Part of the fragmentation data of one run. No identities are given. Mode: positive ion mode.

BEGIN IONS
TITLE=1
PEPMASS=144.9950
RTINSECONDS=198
87.908 2
88.916 3
90.949 3
97.968 7
98.970 3
101.923 2
102.930 6
105.982 8
106.978 6
107.977 2
113.965 2
114.915 4
114.987 11
115.983 4
116.910 61
117.913 5
118.906 4
118.925 5
118.983 2
119.933 4
123.993 5
127.990 2
132.925 7
133.916 3
134.921 100
134.957 2
135.926 7
136.918 10
END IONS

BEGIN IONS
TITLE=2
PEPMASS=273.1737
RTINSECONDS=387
102.948 8
105.918 14
113.967 7
117.918 19
118.926 65
131.955 9
133.949 100
135.929 29
147.929 7
151.000 7
151.959 19
161.956 17
165.943 14
178.947 5
193.955 6
194.992 28
195.950 88
196.953 7
213.962 7
END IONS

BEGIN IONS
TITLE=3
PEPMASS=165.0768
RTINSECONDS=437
90.007 6
102.929 7
104.983 5
105.981 53
106.980 12
113.989 8
114.987 40
116.910 16
118.926 6
120.085 5
123.000 5
123.992 15
124.993 7
132.941 6
132.959 8
134.921 51
134.956 100
144.987 7
149.945 28
150.951 15
152.967 9
END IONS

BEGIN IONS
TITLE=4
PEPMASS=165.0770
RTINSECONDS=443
105.982 45
113.990 7
114.987 41
116.910 20
118.929 5
120.083 5
123.993 12
132.924 7
132.941 6
132.963 13
134.921 46
134.957 100
136.920 5
147.951 9
149.944 30
150.951 11
153.960 6
END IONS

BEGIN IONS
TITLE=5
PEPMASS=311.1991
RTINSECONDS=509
152.946 24
153.948 5
154.945 39
155.945 5
156.942 5
172.951 9
232.957 6
279.170 7
311.198 100
END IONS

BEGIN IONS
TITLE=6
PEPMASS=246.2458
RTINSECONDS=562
123.007 8
153.894 25
155.891 5
166.924 5
166.997 19
168.919 100
168.992 8
169.925 5
170.915 19
186.929 15
188.925 5
246.246 12
END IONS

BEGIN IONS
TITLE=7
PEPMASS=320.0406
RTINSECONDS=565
160.063 5
162.975 100
163.981 5
180.987 15
204.001 5
225.024 6
240.986 11
242.001 6
END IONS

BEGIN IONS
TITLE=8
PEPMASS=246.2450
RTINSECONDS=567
123.005 4
153.895 26
166.922 11
166.997 13
168.919 100
169.921 5
170.916 13
171.908 4
186.931 17
209.943 5
END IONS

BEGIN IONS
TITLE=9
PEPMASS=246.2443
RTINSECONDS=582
123.005 4
153.894 11
155.891 4
166.920 4
166.997 9
167.925 4
168.918 100
170.914 13
186.929 19
228.235 5
246.245 4
END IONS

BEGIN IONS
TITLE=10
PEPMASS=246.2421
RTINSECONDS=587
153.895 21
166.923 5
166.996 13
168.919 100
169.920 5
170.916 5
171.906 6
184.934 6
186.932 14
209.945 9
END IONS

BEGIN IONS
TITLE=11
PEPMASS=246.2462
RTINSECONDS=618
153.894 21
155.891 5
166.923 12
166.996 17
168.919 100
169.918 7
170.916 10
171.907 6
186.932 12
209.946 6
END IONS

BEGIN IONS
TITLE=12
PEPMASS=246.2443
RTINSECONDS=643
120.082 5
153.894 12
166.924 7
166.994 13
167.922 6
168.919 100
169.919 5
170.917 21
186.929 21
END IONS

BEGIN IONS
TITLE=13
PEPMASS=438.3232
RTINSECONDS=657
298.200 15
299.206 5
338.237 32
339.235 6
438.325 100
END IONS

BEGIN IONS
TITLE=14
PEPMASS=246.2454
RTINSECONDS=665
153.895 21
155.892 4
166.923 4
166.996 22
167.923 5
168.919 100
170.917 27
171.903 5
183.176 5
186.928 14
188.925 5
246.246 8
END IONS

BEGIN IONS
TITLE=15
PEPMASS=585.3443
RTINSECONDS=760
123.118 7
159.065 3
176.092 5
216.126 92
217.128 10
298.206 3
371.222 36
372.224 7
538.340 5
585.344 100
END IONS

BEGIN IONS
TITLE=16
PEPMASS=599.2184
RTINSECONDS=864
105.072 10
121.068 4
214.254 100
215.258 11
387.187 4
599.216 16
END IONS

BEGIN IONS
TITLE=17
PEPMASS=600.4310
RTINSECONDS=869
105.071 11
147.066 2
214.254 100
215.259 15
226.068 2
267.122 2
286.098 4
387.184 5
END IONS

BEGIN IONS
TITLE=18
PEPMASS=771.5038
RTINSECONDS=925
117.092 6
133.088 3
155.103 2
175.134 2
177.116 3
331.137 3
387.193 13
388.197 3
609.456 20
610.454 10
769.485 6
771.506 100
END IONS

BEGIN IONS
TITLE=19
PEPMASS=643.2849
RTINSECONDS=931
117.092 9
124.083 10
133.087 8
144.079 3
155.100 3
175.136 4
177.114 5
258.281 100
259.286 10
583.266 4
625.268 13
641.260 3
643.284 90
END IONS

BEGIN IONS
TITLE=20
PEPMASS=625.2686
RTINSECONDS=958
102.069 11
117.091 17
124.083 7
133.086 22
155.101 8
175.136 9
177.112 16
623.030 6
623.257 9
625.270 100
END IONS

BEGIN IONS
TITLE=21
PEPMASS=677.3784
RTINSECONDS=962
102.068 4
117.094 7
124.081 8
133.086 11
146.095 4
155.099 6
177.115 7
221.141 8
677.376 100
END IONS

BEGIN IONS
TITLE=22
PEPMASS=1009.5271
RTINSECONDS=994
133.087 2
177.117 2
1009.525 100
END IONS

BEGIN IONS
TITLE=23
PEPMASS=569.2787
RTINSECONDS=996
102.068 8
117.093 7
124.083 6
133.087 11
155.104 5
177.113 6
419.195 5
569.279 100
END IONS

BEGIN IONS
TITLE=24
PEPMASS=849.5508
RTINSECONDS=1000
117.092 9
133.086 7
155.100 4
166.090 3
175.135 3
177.113 6
199.128 2
210.119 2
221.142 8
233.176 2
687.495 16
688.504 6
849.554 100
END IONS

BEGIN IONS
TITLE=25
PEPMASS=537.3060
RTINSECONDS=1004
102.069 6
117.092 5
133.086 13
233.176 6
537.308 100
END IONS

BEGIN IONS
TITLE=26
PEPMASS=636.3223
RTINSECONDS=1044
102.068 1
117.091 2
124.083 2
133.087 3
146.096 1
155.101 1
166.091 1
175.136 1
177.113 2
199.126 1
221.141 1
506.276 1
547.271 2
548.278 1
549.276 3
550.280 1
561.254 1
573.249 1
577.286 4
578.291 2
579.301 10
580.302 4
581.310 1
604.304 1
605.282 6
606.284 2
607.280 1
636.323 100
END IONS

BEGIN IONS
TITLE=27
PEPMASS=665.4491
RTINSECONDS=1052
89.060 6
102.068 22
111.120 8
113.059 4
115.077 7
117.093 30
124.082 25
133.086 67
144.077 13
146.095 13
149.095 4
155.100 22
156.102 5
166.091 9
168.109 6
175.134 16
177.113 41
188.104 8
199.125 12
221.139 19
233.181 9
309.195 4
349.188 5
665.449 100
END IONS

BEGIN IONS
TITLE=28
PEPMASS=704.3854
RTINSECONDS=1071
89.060 2
96.045 2
97.103 2
102.069 6
111.116 2
115.077 3
117.092 17
124.083 9
133.087 25
144.078 6
146.095 4
155.101 8
166.092 7
168.108 2
175.135 8
177.113 13
188.104 3
199.127 2
210.117 2
221.141 5
232.131 2
233.175 3
265.165 2
415.325 2
561.254 100
562.257 36
563.266 5
702.263 2
END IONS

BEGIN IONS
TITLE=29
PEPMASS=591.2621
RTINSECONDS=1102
89.062 4
102.069 8
117.092 31
124.082 15
133.087 32
135.119 7
144.080 4
146.092 10
155.101 12
163.151 5
168.109 5
175.133 13
177.113 15
199.127 6
233.172 4
239.241 5
243.215 14
261.223 36
262.225 14
313.276 100
314.278 20
317.246 6
335.260 57
336.265 13
499.451 4
573.490 17
574.489 9
591.267 6
END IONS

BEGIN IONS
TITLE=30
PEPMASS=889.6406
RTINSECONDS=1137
89.061 8
101.096 7
115.075 12
117.093 100
118.094 7
124.082 11
133.088 68
134.091 11
144.078 11
146.095 9
155.102 11
166.092 24
168.109 6
175.134 69
177.115 37
188.106 28
190.122 5
199.126 13
210.119 11
221.141 20
232.134 8
233.177 34
265.165 8
737.510 9
853.589 7
887.151 13
887.575 7
887.648 13
END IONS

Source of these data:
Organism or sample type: Nostoc calcicola
MS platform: impact
Fraction: BB7
Study: Fractionation of strain 142 and 5
Accession: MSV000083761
